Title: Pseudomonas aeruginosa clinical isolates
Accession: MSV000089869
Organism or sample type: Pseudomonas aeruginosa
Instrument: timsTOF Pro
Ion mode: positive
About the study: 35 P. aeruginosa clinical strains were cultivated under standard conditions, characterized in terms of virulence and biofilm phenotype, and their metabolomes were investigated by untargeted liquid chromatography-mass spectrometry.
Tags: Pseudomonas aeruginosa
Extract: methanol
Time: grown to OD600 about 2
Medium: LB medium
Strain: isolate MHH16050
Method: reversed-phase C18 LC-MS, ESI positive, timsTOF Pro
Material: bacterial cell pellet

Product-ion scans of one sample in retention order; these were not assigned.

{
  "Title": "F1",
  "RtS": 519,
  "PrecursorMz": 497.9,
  "mz_array": [70.7,86.6,214.9,265.9,183.0,351.3,72.7,84.6,171.0,110.4,210.9,84.6,98.5,120.3,352.3,237.9,71.7],
  "intensity_array": [999,269,250,193,170,154,144,139,73,62,56,52,48,46,43,41,40]
}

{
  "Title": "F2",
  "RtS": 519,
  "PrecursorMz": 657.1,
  "mz_array": [657.1,70.7,183.0,86.6,211.9,120.3,72.7,429.0,234.9,155.1,229.9,87.6,194.9,167.0,228.9,243.9,115.4,110.4],
  "intensity_array": [999,799,375,221,167,159,126,119,111,103,103,101,94,94,94,94,90,88]
}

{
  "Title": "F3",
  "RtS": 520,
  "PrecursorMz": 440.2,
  "mz_array": [70.7,326.1,183.0,86.6,210.9,228.9,136.2,98.5,214.9,126.3,224.9,85.6,57.8,327.2],
  "intensity_array": [999,353,346,325,294,237,117,101,89,73,50,49,49,42]
}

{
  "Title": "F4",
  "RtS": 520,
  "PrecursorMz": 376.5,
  "mz_array": [70.7,228.9,120.3,216.9,86.6,229.9,103.4,183.0,244.9],
  "intensity_array": [999,858,514,122,94,93,65,63,59]
}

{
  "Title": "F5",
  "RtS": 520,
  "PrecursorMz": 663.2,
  "mz_array": [70.7,357.3,127.3,147.1,210.9,120.3,155.1,86.6,183.0,663.2,84.6,130.2,302.0,116.3,72.7,462.4,244.9,244.9],
  "intensity_array": [999,374,289,246,222,215,209,175,166,122,90,85,74,74,71,71,59,57]
}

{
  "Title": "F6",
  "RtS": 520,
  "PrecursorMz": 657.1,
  "mz_array": [70.7,657.1,86.6,183.0,110.4,211.9,72.7,87.6,429.0,228.9,210.9,428.0,194.9,229.9,184.0,328.2,167.0,181.0],
  "intensity_array": [999,904,368,175,174,154,142,115,113,104,81,79,78,74,70,70,66,66]
}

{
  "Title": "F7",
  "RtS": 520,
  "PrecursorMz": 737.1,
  "mz_array": [70.7,737.1,243.9,167.0,147.2,225.9,84.6,489.8,129.3,244.9,120.3],
  "intensity_array": [999,537,290,120,64,59,52,51,50,46,42]
}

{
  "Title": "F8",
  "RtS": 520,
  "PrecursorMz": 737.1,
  "mz_array": [70.7,737.1,243.9,167.0,216.9,225.9,84.6,340.2,489.8,130.3,129.3,244.9,147.2],
  "intensity_array": [999,767,565,160,92,83,63,60,59,59,54,54,51]
}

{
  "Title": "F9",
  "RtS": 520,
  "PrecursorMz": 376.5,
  "mz_array": [70.7,228.9,120.3,103.4,216.9,229.9,86.6,71.7,121.3,244.9],
  "intensity_array": [999,704,474,85,77,75,67,55,46,44]
}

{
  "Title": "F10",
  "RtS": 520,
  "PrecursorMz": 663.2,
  "mz_array": [70.7,357.3,127.3,155.1,147.1,210.9,86.6,120.3,462.4,130.2,183.0,72.7,399.7,71.7,663.2,244.9,259.9],
  "intensity_array": [999,267,212,185,165,165,142,141,111,97,74,63,63,54,49,46,42]
}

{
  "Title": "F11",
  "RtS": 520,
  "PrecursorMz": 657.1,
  "mz_array": [70.7,657.1,183.0,86.6,120.3,326.1,243.9,228.9,167.0,363.3,229.9,110.4,325.1,211.9,125.3,130.2,328.2,210.9],
  "intensity_array": [999,707,297,201,95,91,81,75,74,73,72,63,63,61,60,59,57,56]
}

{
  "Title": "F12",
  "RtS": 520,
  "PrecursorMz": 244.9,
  "mz_array": [70.7,120.3,98.5,154.1,244.9,77.6,216.9,103.4,91.5,121.3,153.1,71.7,98.5,125.3],
  "intensity_array": [999,927,306,297,187,142,104,94,92,67,53,45,44,40]
}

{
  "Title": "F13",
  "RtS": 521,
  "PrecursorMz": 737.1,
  "mz_array": [70.7,737.1,243.9,167.0,216.9,225.9,147.2,84.6,244.9,129.3,340.2,489.8,130.3],
  "intensity_array": [999,998,890,198,141,124,99,91,83,74,73,55,55]
}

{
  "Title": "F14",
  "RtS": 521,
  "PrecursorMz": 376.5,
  "mz_array": [70.7,228.9,120.3,229.9,216.9,103.4,86.6,71.7],
  "intensity_array": [999,746,506,100,85,70,51,45]
}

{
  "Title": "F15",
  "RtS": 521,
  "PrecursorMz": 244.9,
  "mz_array": [70.7,120.3,98.5,154.1,244.9,103.4,121.3,91.5,216.9,172.0],
  "intensity_array": [999,702,243,198,127,115,68,57,50,46]
}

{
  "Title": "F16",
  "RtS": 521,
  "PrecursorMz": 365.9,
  "mz_array": [70.7,167.0,243.9,147.2,84.6,56.8,120.3,84.6,130.3,216.9,104.4,129.3],
  "intensity_array": [999,286,116,110,92,90,80,76,74,73,49,40]
}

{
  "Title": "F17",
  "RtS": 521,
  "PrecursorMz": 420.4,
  "mz_array": [70.7,229.9,155.1,86.6,120.3,183.0,212.9,337.2,251.9],
  "intensity_array": [999,168,155,69,57,54,44,43,42]
}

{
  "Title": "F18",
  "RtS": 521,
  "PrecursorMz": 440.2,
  "mz_array": [210.9,70.7,183.0,86.6,116.3,228.9,326.1,211.9,324.2,98.5,184.0],
  "intensity_array": [999,572,489,439,203,185,139,84,79,56,43]
}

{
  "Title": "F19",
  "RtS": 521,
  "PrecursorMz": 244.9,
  "mz_array": [70.7,120.3,98.5,154.1,244.9,103.4,216.9,121.3,91.5],
  "intensity_array": [999,979,370,267,178,129,75,70,54]
}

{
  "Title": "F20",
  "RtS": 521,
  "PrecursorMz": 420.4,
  "mz_array": [70.7,155.1,229.9,216.9,183.0,120.3,71.7,244.9],
  "intensity_array": [999,117,116,69,65,60,58,43]
}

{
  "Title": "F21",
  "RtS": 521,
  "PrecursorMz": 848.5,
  "mz_array": [70.7,155.1,848.5,597.8,127.3,183.0,229.9,365.4,613.1,120.3,598.8,337.2,216.9,614.1,86.6,71.7],
  "intensity_array": [999,395,393,377,197,117,113,105,102,101,100,88,62,45,44,40]
}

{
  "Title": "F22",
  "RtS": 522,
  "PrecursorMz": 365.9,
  "mz_array": [70.7,167.0,84.6,243.9,56.8,61.8,84.6,147.2,130.3,216.9,104.4,129.3,120.3],
  "intensity_array": [999,291,160,143,130,118,111,108,79,68,66,55,53]
}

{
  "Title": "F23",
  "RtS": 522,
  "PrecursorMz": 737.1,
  "mz_array": [243.9,70.7,737.1,167.0,216.9,225.9,244.9,340.2,147.2,84.6,129.3,130.3],
  "intensity_array": [999,899,681,174,162,143,106,90,85,72,67,65]
}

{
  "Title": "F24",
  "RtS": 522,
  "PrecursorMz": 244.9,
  "mz_array": [70.7,120.3,154.1,98.5,244.9,103.4,216.9,121.3,172.0,153.1,91.5],
  "intensity_array": [999,956,310,283,151,138,90,85,62,60,41]
}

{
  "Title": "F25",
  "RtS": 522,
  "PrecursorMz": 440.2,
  "mz_array": [70.7,210.9,86.6,183.0,116.3,228.9,211.9,326.1,324.2,98.5,126.3],
  "intensity_array": [999,817,502,434,220,134,106,75,63,53,42]
}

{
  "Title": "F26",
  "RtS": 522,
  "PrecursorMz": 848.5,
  "mz_array": [70.7,155.1,848.5,597.8,127.3,183.0,365.4,613.1,229.9,120.3,598.8,216.9,337.2,244.9,156.1,614.1],
  "intensity_array": [999,519,428,368,174,144,125,121,118,108,100,68,65,62,41,40]
}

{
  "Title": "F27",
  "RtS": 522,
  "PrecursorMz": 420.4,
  "mz_array": [70.7,229.9,155.1,183.0,216.9,120.3,212.9,251.9,86.6,133.2,71.7],
  "intensity_array": [999,146,136,87,60,60,50,50,42,42,41]
}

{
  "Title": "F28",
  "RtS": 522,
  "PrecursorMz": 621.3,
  "mz_array": [70.7,316.1,127.3,155.1,210.9,183.0,120.3,86.6,216.9,621.3,317.1,302.0,399.7],
  "intensity_array": [999,474,347,267,262,199,129,96,82,62,55,52,51]
}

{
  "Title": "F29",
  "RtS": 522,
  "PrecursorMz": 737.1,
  "mz_array": [243.9,70.7,737.1,167.0,216.9,225.9,244.9,340.2,147.2,84.6,130.3,129.3],
  "intensity_array": [999,804,587,180,160,150,116,75,72,71,60,58]
}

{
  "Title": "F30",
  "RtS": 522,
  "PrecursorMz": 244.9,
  "mz_array": [70.7,120.3,154.1,98.5,244.9,103.4,121.3,216.9,153.1,172.0],
  "intensity_array": [999,982,373,323,176,127,98,78,65,54]
}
